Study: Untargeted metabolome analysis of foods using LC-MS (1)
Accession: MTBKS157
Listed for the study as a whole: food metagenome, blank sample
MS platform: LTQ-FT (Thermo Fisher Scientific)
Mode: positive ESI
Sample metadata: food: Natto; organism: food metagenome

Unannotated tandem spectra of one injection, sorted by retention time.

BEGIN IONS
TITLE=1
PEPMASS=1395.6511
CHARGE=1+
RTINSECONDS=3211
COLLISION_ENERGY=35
611.189 412
759.510 455
817.641 301
911.298 349
1012.556 304
1101.600 706
1150.129 395
1166.018 999
1171.560 320
1186.975 622
1205.722 389
1231.530 312
1264.465 316
1275.697 388
1315.049 695
1316.412 848
1377.250 372
1378.659 545
END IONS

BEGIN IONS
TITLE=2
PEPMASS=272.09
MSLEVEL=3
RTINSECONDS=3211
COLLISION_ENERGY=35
146.079 95
149.081 256
150.055 221
153.002 263
153.991 273
159.985 131
165.140 42
169.985 50
188.037 78
197.953 56
203.871 45
214.988 209
216.068 999
226.102 120
230.199 99
244.073 584
254.124 310
END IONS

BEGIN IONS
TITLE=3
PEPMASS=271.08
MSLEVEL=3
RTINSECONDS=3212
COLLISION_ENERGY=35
145.043 100
149.006 406
152.927 552
154.002 70
159.029 113
186.995 41
203.086 50
215.084 999
216.009 194
225.138 111
243.086 484
244.107 81
253.033 273
254.110 81
END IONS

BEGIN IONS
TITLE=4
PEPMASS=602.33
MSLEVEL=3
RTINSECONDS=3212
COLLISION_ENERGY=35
390.253 52
439.264 65
461.393 106
489.252 999
503.256 239
557.329 209
574.368 525
END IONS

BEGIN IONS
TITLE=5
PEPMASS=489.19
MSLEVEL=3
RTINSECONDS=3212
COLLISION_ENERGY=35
277.073 46
326.211 66
330.976 48
345.351 51
375.576 40
376.178 520
390.207 426
444.364 71
461.229 999
END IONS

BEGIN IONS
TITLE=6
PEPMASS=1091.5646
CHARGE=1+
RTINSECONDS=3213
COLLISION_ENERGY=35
525.336 359
536.595 347
588.591 699
637.342 191
700.571 142
742.019 137
747.578 375
847.815 138
871.522 640
931.672 195
942.203 215
984.227 508
1020.735 496
1028.291 183
1034.777 522
1041.791 999
1047.746 390
1073.585 467
END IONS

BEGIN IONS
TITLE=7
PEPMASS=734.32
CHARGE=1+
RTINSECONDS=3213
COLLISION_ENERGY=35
390.124 67
461.259 68
489.233 453
490.232 51
574.306 110
588.177 64
602.266 999
603.342 139
715.431 156
END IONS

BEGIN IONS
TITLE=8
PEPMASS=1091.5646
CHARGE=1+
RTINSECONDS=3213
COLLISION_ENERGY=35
496.503 225
605.511 376
753.212 272
790.198 234
812.418 246
848.464 254
938.524 762
960.409 239
961.592 521
970.606 227
974.095 429
977.574 999
979.572 706
1030.771 797
1042.669 643
1062.987 458
1069.758 299
1074.635 465
END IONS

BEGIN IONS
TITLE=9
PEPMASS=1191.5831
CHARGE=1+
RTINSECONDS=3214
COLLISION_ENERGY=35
578.180 304
597.124 472
648.538 271
653.549 558
666.389 492
685.547 692
945.326 482
1000.335 451
1004.430 220
1008.089 588
1025.716 486
1052.391 999
1067.578 456
1071.655 347
1073.877 555
1166.245 559
1173.055 237
1173.935 491
END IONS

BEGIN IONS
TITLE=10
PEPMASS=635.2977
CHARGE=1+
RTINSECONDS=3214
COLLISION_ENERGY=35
214.189 90
215.147 43
263.139 999
264.246 378
345.194 120
346.229 90
356.211 70
357.214 61
373.102 793
374.127 851
471.258 101
505.170 62
618.080 47
618.704 79
619.447 61
END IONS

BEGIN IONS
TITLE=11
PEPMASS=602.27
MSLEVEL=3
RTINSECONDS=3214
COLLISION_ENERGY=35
390.265 47
439.204 78
461.373 130
489.215 999
503.300 232
557.394 178
574.427 544
END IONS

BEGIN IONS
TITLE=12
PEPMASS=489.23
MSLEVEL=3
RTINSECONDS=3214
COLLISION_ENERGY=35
326.182 57
345.018 50
376.192 498
390.236 423
444.275 101
461.303 999
END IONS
